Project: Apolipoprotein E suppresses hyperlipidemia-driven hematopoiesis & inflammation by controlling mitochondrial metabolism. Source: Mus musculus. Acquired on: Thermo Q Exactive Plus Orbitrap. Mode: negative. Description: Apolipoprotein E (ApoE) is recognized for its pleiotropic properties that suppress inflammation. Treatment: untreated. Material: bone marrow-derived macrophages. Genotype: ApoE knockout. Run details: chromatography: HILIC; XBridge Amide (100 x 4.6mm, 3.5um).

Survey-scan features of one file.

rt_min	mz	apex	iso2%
8.49	216.0430	2.0e5	-
8.49	125.9003	1.9e5	-
8.49	399.0970	1.5e5	-
8.49	82.0301	1.3e5	-
8.49	116.3303	1.2e5	-
8.49	115.8129	8.1e4	-
8.49	259.1551	6.9e4	-
8.49	166.0147	6.8e4	-
8.49	170.9968	6.6e4	-
8.49	180.1322	6.5e4	-
8.49	60.0199	6.3e4	-
8.49	338.0564	6.0e4	-
8.49	120.0567	4.8e4	-
8.49	130.0474	4.7e4	-
8.52	126.0197	9.8e5	-
8.52	278.0438	6.3e5	-
8.52	231.0873	4.5e5	-
8.52	276.0545	3.9e5	-
8.52	116.1055	2.9e5	-
8.52	479.1973	1.7e5	-
8.52	180.0753	1.6e5	-
8.52	115.9407	1.6e5	-
8.52	116.1169	1.5e5	-
8.52	72.9932	1.4e5	-
8.52	260.0235	1.2e5	-
8.52	132.9675	1.1e5	-
8.52	240.0223	9.6e4	-
8.52	218.0221	8.1e4	-
8.52	101.0051	8.0e4	-
8.52	400.1010	7.3e4	-
8.52	305.1245	7.3e4	-
8.52	176.0274	7.0e4	-
8.52	259.0826	6.8e4	-
8.52	213.0768	6.8e4	-
8.52	157.0983	6.3e4	-
8.52	335.1016	5.9e4	-
8.52	191.0925	5.8e4	-
8.52	116.0821	5.4e4	-
8.55	212.0597	6.7e5	-
8.55	201.0770	4.6e5	-
